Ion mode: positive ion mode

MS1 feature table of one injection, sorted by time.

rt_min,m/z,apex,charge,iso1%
11.73,108.907,9.1e0,-,-
11.75,154.965,2.2e1,-,-
11.75,118.961,1.3e1,-,-
11.75,306.881,9.8e0,-,-
11.75,149.019,9.1e0,-,-
11.77,206.066,3.0e1,-,-
11.78,128.030,1.1e1,-,-
11.78,178.990,1.0e1,-,-
11.78,179.062,7.1e0,-,-
11.78,369.100,4.1e0,-,-
11.80,281.049,1.1e1,-,-
11.80,111.966,1.0e1,-,-
11.80,211.430,8.7e0,-,-
11.80,102.088,7.1e0,-,-
11.82,108.514,1.8e1,-,-
11.82,284.909,1.7e1,-,-
11.82,113.013,1.5e1,-,-
11.82,159.965,9.1e0,-,-
11.85,184.925,1.8e1,-,-
11.85,189.925,1.3e1,-,-
11.85,130.966,1.1e1,-,-
11.87,186.922,1.0e1,-,-
11.89,147.931,1.6e1,-,-
11.89,109.512,7.1e0,-,-
11.90,185.920,1.9e1,-,-
11.90,119.957,1.6e1,-,-
11.90,126.970,6.8e0,-,-
11.92,140.951,2.6e1,-,-
11.92,135.973,1.9e1,-,-
11.92,144.970,1.6e1,-,-
11.92,181.927,1.3e1,-,-
11.92,183.925,1.2e1,-,-
11.92,170.099,4.1e0,-,-
11.94,187.925,2.7e1,-,-
11.94,660.488,1.6e1,-,-
11.94,242.876,9.1e0,-,-
11.94,133.928,6.1e0,-,-
11.94,114.072,5.1e0,-,-
11.94,131.977,4.1e0,-,-
11.95,149.932,2.1e1,-,-
11.95,102.011,9.5e0,-,-
11.95,100.661,5.1e0,-,-
11.95,100.245,5.1e0,-,-
11.97,137.961,2.8e1,-,-
11.97,114.961,2.2e1,-,-
11.97,282.274,2.1e1,-,-
11.97,293.874,1.8e1,-,-
11.97,616.451,1.8e1,-,-
11.99,128.953,1.4e1,-,-
11.99,185.982,1.3e1,-,-
12.01,100.957,2.9e1,-,-
12.01,291.883,1.7e1,-,-
12.01,100.147,1.4e1,-,-
12.02,102.504,1.7e1,-,-
12.02,485.386,1.7e1,-,-
12.02,248.859,7.1e0,-,-
12.04,542.422,1.6e1,-,-
12.04,108.960,9.0e0,-,-
12.06,181.922,1.4e1,-,-
12.06,165.989,5.1e0,-,-
12.07,396.326,2.8e1,-,-
12.07,454.367,1.5e1,-,-
12.07,284.908,1.5e1,-,-
12.07,119.959,1.5e1,-,-
12.07,112.515,1.2e1,-,-
12.07,211.425,8.1e0,-,-
12.07,161.968,8.1e0,-,-
12.07,100.200,8.1e0,-,-
12.07,178.989,7.1e0,-,-
12.09,142.966,1.7e1,-,-
12.11,153.125,1.3e1,-,-
12.11,108.906,9.1e0,-,-
12.11,100.232,6.1e0,-,-
12.12,128.949,1.3e1,-,-
12.12,244.889,1.3e1,-,-
12.12,313.905,1.2e1,-,-
12.12,100.456,9.1e0,-,-
12.14,135.969,2.3e1,-,-
12.14,125.964,1.7e1,-,-
12.14,105.957,5.5e0,-,-
12.16,124.960,8.8e0,-,-
12.18,291.887,1.9e1,-,-
12.18,281.048,1.4e1,-,-
12.18,171.150,1.0e1,-,-
12.18,223.071,6.1e0,-,-
12.19,154.968,2.7e1,-,-
12.19,100.783,8.0e0,-,-
12.19,498.401,5.7e0,-,-
12.21,142.990,2.8e1,-,-
12.21,103.960,1.2e1,-,-
12.21,528.398,1.0e1,-,-
12.21,254.858,9.1e0,-,-
12.21,144.961,7.1e0,-,-
12.23,245.877,3.2e1,-,-
12.23,184.923,1.8e1,-,-
12.24,149.935,2.1e1,-,-
12.24,101.072,2.1e1,-,-
12.24,286.898,1.1e1,-,-
12.24,256.902,1.1e1,-,-
12.24,109.513,9.1e0,-,-
12.24,215.886,5.1e0,-,-
12.26,111.969,9.1e0,-,-
12.26,101.097,8.7e0,-,-
12.28,158.964,3.4e1,-,-
12.28,128.030,1.1e1,-,-
12.28,161.968,9.3e0,-,-
12.29,114.959,2.1e1,-,-
12.29,223.988,1.5e1,-,-
12.29,313.900,1.2e1,-,-
12.29,306.881,1.0e1,-,-
12.29,183.920,9.1e0,-,-
12.29,101.416,5.8e0,-,-
12.31,141.987,2.5e1,-,-
12.31,113.015,1.8e1,-,-
12.31,100.388,7.3e0,-,-
12.33,245.877,2.4e1,-,-
12.33,250.863,1.6e1,-,-
12.35,267.900,1.2e1,-,-
12.36,125.965,1.6e1,-,-
12.36,154.964,1.5e1,-,-
12.36,116.966,1.1e1,-,-
12.36,100.219,9.7e0,-,-
12.38,102.007,1.2e1,-,-
12.38,272.894,9.9e0,-,-
12.38,109.968,9.1e0,-,-
12.38,171.145,9.1e0,-,-
12.38,126.963,5.9e0,-,-
12.40,242.890,9.1e0,-,-
12.40,468.390,4.1e0,-,-
12.41,484.383,1.4e1,-,-
12.41,256.905,1.2e1,-,-
12.41,178.986,8.1e0,-,-
12.43,142.987,2.9e1,-,-
12.43,102.964,1.1e1,-,-
12.43,299.080,5.1e0,-,-
12.46,111.519,3.0e1,-,-
12.50,252.859,1.3e1,-,-
12.50,153.123,1.2e1,-,-
12.52,241.881,3.4e1,-,-
12.52,108.958,1.1e1,-,-
12.52,100.396,8.9e0,-,-
12.52,106.518,6.1e0,-,-
12.53,153.958,1.7e1,-,-
12.55,291.882,1.7e1,-,-
12.55,100.147,1.0e1,-,-
12.55,100.207,7.1e0,-,-
12.57,111.518,2.6e1,-,-
12.57,102.506,2.3e1,-,-
12.57,110.015,1.7e1,-,-
12.57,284.905,1.6e1,-,-
12.58,184.926,1.7e1,-,-
12.58,301.140,1.3e1,-,-
12.58,102.125,4.5e0,-,-
12.60,140.949,2.3e1,-,-
12.60,144.983,1.2e1,-,-
12.60,278.037,1.0e1,-,-
12.60,109.512,6.7e0,-,-
12.60,121.956,6.1e0,-,-
12.62,297.080,2.0e1,-,-
12.62,149.934,1.8e1,-,-
12.62,100.336,5.2e0,-,-
12.63,154.964,2.0e1,-,-
12.63,112.957,1.4e1,-,-
12.63,114.958,1.4e1,-,-
12.63,153.128,1.2e1,-,-
12.63,219.988,1.2e1,-,-
12.63,124.965,1.1e1,-,-
12.63,159.969,8.1e0,-,-
12.65,137.964,3.2e1,-,-
12.65,185.924,1.5e1,-,-
12.65,468.377,1.2e1,-,-
12.65,512.407,1.1e1,-,-
12.65,128.954,8.1e0,-,-
12.67,119.959,1.9e1,-,-
12.67,295.877,1.1e1,-,-
12.70,109.970,1.1e1,-,-
12.70,144.991,7.8e0,-,-
12.72,181.925,1.6e1,-,-
12.72,118.961,1.2e1,-,-
12.72,108.963,1.1e1,-,-
12.72,125.968,1.0e1,-,-
12.74,174.956,7.7e0,-,-
12.75,135.970,2.2e1,-,-
12.77,112.963,1.6e1,-,-
12.77,247.883,1.1e1,-,-
12.79,245.879,2.9e1,-,-
12.79,140.952,1.8e1,-,-
12.79,108.514,1.5e1,-,-
12.79,184.928,1.2e1,-,-
12.79,146.959,7.1e0,-,-
12.79,158.008,5.1e0,-,-
12.80,116.971,1.4e1,-,-
12.80,391.276,1.3e1,-,-
12.80,125.964,1.3e1,-,-
12.82,153.126,1.5e1,-,-
12.82,184.922,1.3e1,-,-
12.82,108.906,1.0e1,-,-
12.84,189.929,7.1e0,-,-
12.86,185.923,1.9e1,-,-
12.86,335.276,8.1e0,-,-
